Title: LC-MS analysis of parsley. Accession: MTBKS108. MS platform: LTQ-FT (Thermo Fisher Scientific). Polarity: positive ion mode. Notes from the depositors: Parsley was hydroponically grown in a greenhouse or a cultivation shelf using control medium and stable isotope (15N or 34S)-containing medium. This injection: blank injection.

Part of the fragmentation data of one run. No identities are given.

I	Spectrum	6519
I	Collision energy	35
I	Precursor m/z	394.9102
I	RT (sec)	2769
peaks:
149.0455 ... 62
173.1277 ... 40
197.8850 ... 36
232.1261 ... 72
234.1826 ... 40
255.2848 ... 133
292.8280 ... 44
304.9650 ... 69
313.2409 ... 166
319.2644 ... 56
322.8842 ... 51
333.7681 ... 119
335.8869 ... 25
338.3238 ... 69
339.0276 ... 151
341.0865 ... 31
349.3799 ... 68
350.2610 ... 45
351.1201 ... 44
353.8583 ... 262
358.0873 ... 92
367.4195 ... 68
372.0602 ... 114
374.0439 ... 93
376.2635 ... 474
377.2192 ... 999
379.2451 ... 62
382.3161 ... 35

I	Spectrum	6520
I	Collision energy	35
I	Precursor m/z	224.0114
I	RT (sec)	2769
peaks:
152.1807 ... 46
153.1136 ... 76
165.0229 ... 26
182.8855 ... 999
195.9920 ... 21
201.0126 ... 58
205.1034 ... 24
207.1098 ... 154
208.0779 ... 58

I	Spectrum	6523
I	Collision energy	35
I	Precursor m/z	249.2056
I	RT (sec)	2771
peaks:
101.0027 ... 94
114.8725 ... 340
116.9131 ... 128
173.1322 ... 999
174.9900 ... 123
191.0855 ... 40
193.1546 ... 20
203.2028 ... 23
205.0055 ... 30
208.1591 ... 57
226.1115 ... 21
230.9805 ... 140

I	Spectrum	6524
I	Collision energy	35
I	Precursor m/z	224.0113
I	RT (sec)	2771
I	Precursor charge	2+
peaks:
123.8833 ... 23
152.3590 ... 51
153.1212 ... 92
154.1312 ... 29
164.9596 ... 48
178.0982 ... 33
182.9937 ... 999
200.8981 ... 64
205.2022 ... 38
206.1279 ... 73
207.1806 ... 243
208.0777 ... 85

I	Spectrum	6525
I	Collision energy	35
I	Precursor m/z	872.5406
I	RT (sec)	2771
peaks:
265.0444 ... 50
355.2823 ... 39
395.3881 ... 51
396.8419 ... 258
441.3685 ... 101
485.4534 ... 84
547.6738 ... 47
573.0168 ... 123
679.3681 ... 29
767.4878 ... 24
778.9637 ... 26
809.8021 ... 59
828.9464 ... 48
852.6863 ... 83
853.9454 ... 165
854.8062 ... 200
855.4531 ... 999
858.0648 ... 144

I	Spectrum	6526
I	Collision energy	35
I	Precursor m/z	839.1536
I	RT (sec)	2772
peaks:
359.3083 ... 223
774.8478 ... 366
792.9702 ... 257
793.7834 ... 230
796.6234 ... 973
800.9080 ... 502
802.9721 ... 807
819.2589 ... 160
820.7354 ... 583
822.7317 ... 160
826.4995 ... 999

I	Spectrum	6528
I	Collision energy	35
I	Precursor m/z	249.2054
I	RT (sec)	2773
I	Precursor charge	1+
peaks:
100.9130 ... 62
114.9757 ... 339
117.0743 ... 116
132.8954 ... 28
159.0087 ... 24
172.9568 ... 999
174.9363 ... 141
205.1050 ... 25
208.0093 ... 43
208.9284 ... 37
231.0703 ... 112

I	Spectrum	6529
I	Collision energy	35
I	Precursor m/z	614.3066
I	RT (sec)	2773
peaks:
172.9719 ... 103
281.3088 ... 224
306.2217 ... 299
417.9242 ... 495
422.0323 ... 387
463.0469 ... 193
478.2482 ... 114
484.2328 ... 212
505.1562 ... 222
508.2927 ... 124
539.3990 ... 260
551.4734 ... 830
557.5583 ... 336
560.8304 ... 184
568.1360 ... 999
572.8032 ... 314
582.2812 ... 762
593.9058 ... 746
596.1978 ... 936
597.0025 ... 170
603.9420 ... 602
606.5880 ... 163

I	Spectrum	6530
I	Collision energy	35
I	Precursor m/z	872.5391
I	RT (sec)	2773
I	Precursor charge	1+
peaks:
355.4042 ... 38
371.4315 ... 30
441.2508 ... 38
499.9310 ... 36
529.3600 ... 56
705.8303 ... 25
787.4615 ... 52
810.9822 ... 91
811.8681 ... 59
826.1442 ... 121
841.3286 ... 50
853.7778 ... 74
854.9628 ... 87
855.5858 ... 999

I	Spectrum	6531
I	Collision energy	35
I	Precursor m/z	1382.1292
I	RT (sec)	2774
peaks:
1207.6694 ... 999

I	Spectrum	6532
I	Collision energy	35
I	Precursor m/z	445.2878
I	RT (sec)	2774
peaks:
221.2795 ... 50
227.0592 ... 44
259.2758 ... 27
294.3185 ... 49
309.0347 ... 72
317.6878 ... 66
330.8278 ... 51
348.9229 ... 108
352.3099 ... 55
370.8461 ... 261
371.8701 ... 111
383.8373 ... 29
386.2571 ... 67
400.3725 ... 43
401.4036 ... 76
403.6868 ... 278
408.9590 ... 68
414.8408 ... 47
416.9628 ... 146
420.2418 ... 29
421.4777 ... 234
425.1257 ... 28
426.2990 ... 125
427.3719 ... 614
428.2364 ... 999
429.1630 ... 33
432.9515 ... 130
439.2396 ... 32

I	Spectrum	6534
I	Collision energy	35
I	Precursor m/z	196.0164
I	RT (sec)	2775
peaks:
89.0345 ... 27
110.0625 ... 44
133.0714 ... 38
134.0909 ... 28
138.0479 ... 999
138.9889 ... 180
151.8516 ... 79
153.0916 ... 26
154.9180 ... 769
168.2036 ... 20
177.0989 ... 88
178.1397 ... 89

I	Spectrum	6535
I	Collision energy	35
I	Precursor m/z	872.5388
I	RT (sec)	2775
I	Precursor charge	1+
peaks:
309.0603 ... 41
397.2867 ... 26
441.2132 ... 67
503.6957 ... 35
547.4158 ... 44
573.4288 ... 65
591.0974 ... 28
703.0507 ... 135
749.6964 ... 42
767.6760 ... 30
768.9250 ... 23
811.3201 ... 62
815.7764 ... 63
825.8923 ... 29
827.5817 ... 108
829.0258 ... 35
834.8600 ... 76
835.4795 ... 52
850.2519 ... 41
854.2792 ... 24
855.3818 ... 999
864.4513 ... 106

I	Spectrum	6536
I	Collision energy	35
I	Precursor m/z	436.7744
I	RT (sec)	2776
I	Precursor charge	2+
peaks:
133.0059 ... 41
199.0968 ... 226
207.6405 ... 98
221.1337 ... 211
243.0410 ... 187
251.5223 ... 104
265.1131 ... 106
279.2200 ... 51
309.0408 ... 154
353.1711 ... 38
357.1888 ... 40
369.3661 ... 38
374.9265 ... 58
384.9767 ... 43
390.5170 ... 156
391.1202 ... 999
392.8415 ... 45
396.0555 ... 39
406.4581 ... 50
415.6436 ... 36
418.1777 ... 110
419.0114 ... 159
428.2387 ... 466
459.1324 ... 38
591.3973 ... 54
652.7228 ... 37
696.5425 ... 67
701.3952 ... 36

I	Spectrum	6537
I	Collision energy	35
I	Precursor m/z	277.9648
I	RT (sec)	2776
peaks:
119.0424 ... 25
145.1681 ... 27
175.0400 ... 27
176.1846 ... 21
180.1960 ... 20
183.0847 ... 22
193.0957 ... 20
198.9330 ... 26
200.8404 ... 51
219.1312 ... 27
221.9633 ... 28
228.8559 ... 31
230.9641 ... 72
232.1193 ... 111
235.1242 ... 834
237.0399 ... 999
242.0977 ... 81
249.2830 ... 136
253.8123 ... 28
259.1773 ... 184
260.0994 ... 208
261.0540 ... 57
266.2689 ... 50

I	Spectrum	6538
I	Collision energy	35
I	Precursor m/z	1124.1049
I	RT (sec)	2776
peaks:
859.2841 ... 144
892.3604 ... 190
991.1866 ... 999
992.3098 ... 532
1061.7216 ... 54
1077.5991 ... 133
1105.4758 ... 67

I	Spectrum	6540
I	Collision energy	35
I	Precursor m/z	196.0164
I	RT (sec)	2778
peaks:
89.0750 ... 33
89.9933 ... 34
94.9815 ... 21
109.8810 ... 44
124.0197 ... 30
134.9783 ... 21
137.9766 ... 999
139.1109 ... 145
151.1817 ... 74
152.0146 ... 57
153.0305 ... 37
154.9214 ... 824
163.0708 ... 21
177.1788 ... 54
178.1167 ... 99

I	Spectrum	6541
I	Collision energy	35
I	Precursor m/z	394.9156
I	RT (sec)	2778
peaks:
142.9069 ... 254
168.0155 ... 101
175.1747 ... 192
208.8716 ... 135
211.0269 ... 165
237.1455 ... 251
240.1544 ... 98
268.9366 ... 114
281.1973 ... 110
286.3453 ... 107
310.8257 ... 151
331.0516 ... 103
334.1126 ... 123
335.1605 ... 225
337.2064 ... 136
348.0919 ... 477
349.1242 ... 858
353.0107 ... 114
358.1187 ... 101
358.8386 ... 999
363.1513 ... 163
371.1152 ... 201
376.3291 ... 913
377.3370 ... 959
378.2907 ... 129
379.0404 ... 114
381.4253 ... 659
387.8976 ... 194

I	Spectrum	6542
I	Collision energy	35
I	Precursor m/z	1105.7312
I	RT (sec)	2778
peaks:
1059.5076 ... 627
1060.6304 ... 999

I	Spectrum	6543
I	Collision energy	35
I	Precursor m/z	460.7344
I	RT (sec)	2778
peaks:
200.8708 ... 128
245.1227 ... 43
253.2335 ... 75
265.1346 ... 33
274.9452 ... 44
321.2101 ... 48
339.1725 ... 85
346.2931 ... 36
364.0805 ... 133
371.3450 ... 57
374.9242 ... 216
379.2381 ... 40
381.2563 ... 170
387.1266 ... 169
397.2066 ... 127
409.9646 ... 88
412.4931 ... 33
414.2022 ... 209
415.1985 ... 79
416.2663 ... 63
416.9649 ... 172
418.0309 ... 150
419.1875 ... 999
420.0077 ... 99
423.0437 ... 43
440.2862 ... 150
442.1595 ... 548
443.2317 ... 605

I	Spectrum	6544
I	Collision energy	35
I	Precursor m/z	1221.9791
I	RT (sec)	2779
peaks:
444.1218 ... 30
553.8679 ... 36
634.2942 ... 23
634.9546 ... 45
646.1738 ... 27
653.9637 ... 49
667.2555 ... 23
746.3752 ... 27
754.2238 ... 50
766.0987 ... 42
767.2638 ... 32
778.0106 ... 62
865.6326 ... 25
867.0170 ... 59
878.1046 ... 216
879.1184 ... 57
890.2280 ... 106
891.1428 ... 48
898.5067 ... 22
978.1699 ... 335
990.1473 ... 516
991.4163 ... 49
1090.1051 ... 999
1091.2456 ... 50
1175.3965 ... 84
1180.3359 ... 65

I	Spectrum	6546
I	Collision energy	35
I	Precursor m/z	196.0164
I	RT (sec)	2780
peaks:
89.0290 ... 29
94.9671 ... 24
109.8868 ... 39
132.9335 ... 26
138.0143 ... 999
139.1245 ... 148
153.1124 ... 36
154.9720 ... 701
177.0644 ... 50
178.1135 ... 77

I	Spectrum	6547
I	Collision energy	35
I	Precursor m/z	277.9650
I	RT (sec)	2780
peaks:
142.0801 ... 39
191.0266 ... 33
205.1353 ... 67
208.0724 ... 55
212.8761 ... 29
220.2495 ... 25
231.0699 ... 138
232.1565 ... 44
233.8833 ... 48
235.2174 ... 999
237.0715 ... 995
245.2575 ... 61
248.0044 ... 25
249.9727 ... 52
252.0354 ... 47
259.2632 ... 143
260.2461 ... 238
268.2104 ... 47
273.9841 ... 32

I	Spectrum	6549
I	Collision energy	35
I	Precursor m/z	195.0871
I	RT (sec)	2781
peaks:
89.0262 ... 59
110.0329 ... 44
133.0409 ... 69
135.0836 ... 32
138.0821 ... 999
149.0546 ... 21
150.9938 ... 64
153.1765 ... 31
153.9463 ... 68
177.0474 ... 109

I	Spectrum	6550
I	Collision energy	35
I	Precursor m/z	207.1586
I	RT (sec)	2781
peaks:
89.0369 ... 196
101.0821 ... 38
123.0926 ... 50
133.0820 ... 569
144.9468 ... 379
149.1500 ... 22
151.0170 ... 999
161.0972 ... 20
166.0349 ... 82
179.0801 ... 53
189.1029 ... 151

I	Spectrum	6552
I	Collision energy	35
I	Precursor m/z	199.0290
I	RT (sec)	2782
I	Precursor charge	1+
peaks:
67.0449 ... 45
69.0067 ... 107
70.9991 ... 37
71.9849 ... 27
79.0385 ... 58
80.9483 ... 111
83.0573 ... 141
83.9324 ... 24
86.0745 ... 44
93.0152 ... 97
95.0701 ... 101
96.0558 ... 24
96.9710 ... 215
98.0966 ... 27
100.0338 ... 58
107.0424 ... 121
109.0328 ... 31
110.9799 ... 139
112.0525 ... 25
114.0513 ... 70
121.0729 ... 121
128.1681 ... 71
135.1468 ... 49
156.1834 ... 40
157.9743 ... 999
163.1309 ... 35
180.1785 ... 41
181.1830 ... 74

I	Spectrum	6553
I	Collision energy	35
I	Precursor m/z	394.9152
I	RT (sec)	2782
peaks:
141.0909 ... 80
151.1660 ... 49
186.1356 ... 73
205.0884 ... 50
213.0863 ... 45
240.0671 ... 48
254.2008 ... 53
281.2620 ... 97
284.8931 ... 53
292.1261 ... 80
310.9006 ... 98
314.8019 ... 62
324.8238 ... 61
332.7648 ... 41
335.2802 ... 176
336.1475 ... 51
337.1654 ... 72
339.0407 ... 132
341.1848 ... 62
342.7664 ... 66
348.9721 ... 68
351.1425 ... 294
354.1070 ... 89
368.6966 ... 42
371.8648 ... 124
374.4456 ... 94
376.2066 ... 289
377.2637 ... 999

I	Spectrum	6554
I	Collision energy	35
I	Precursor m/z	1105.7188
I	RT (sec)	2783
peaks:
919.7952 ... 352
989.5741 ... 450
1004.6006 ... 618
1056.6400 ... 999
1062.9202 ... 710

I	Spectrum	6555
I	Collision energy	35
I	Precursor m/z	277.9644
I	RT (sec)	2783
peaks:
140.9974 ... 32
175.1272 ... 31
186.1544 ... 38
187.0353 ... 23
193.1353 ... 26
195.9357 ... 57
203.2163 ... 42
231.1526 ... 71
235.2401 ... 712
236.8518 ... 999
250.1820 ... 59
254.8819 ... 51
257.2281 ... 31
259.1780 ... 171
260.0193 ... 92
261.1317 ... 25

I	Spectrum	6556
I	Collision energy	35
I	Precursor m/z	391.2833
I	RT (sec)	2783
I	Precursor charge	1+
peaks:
121.1360 ... 31
141.1593 ... 23
149.0553 ... 999
150.0672 ... 370
166.9094 ... 140
167.9722 ... 94
197.2445 ... 40
201.0790 ... 43
260.8086 ... 75
261.8284 ... 153
273.9886 ... 50
276.1018 ... 44
279.3313 ... 194
280.1852 ... 320
293.0386 ... 31
328.8577 ... 108
333.0210 ... 28
345.8397 ... 77
346.6790 ... 21
351.0560 ... 253
351.9463 ... 66
356.1891 ... 30
361.2763 ... 43
371.7269 ... 77
374.2605 ... 600
375.1570 ... 113
376.7365 ... 55
383.3003 ... 62
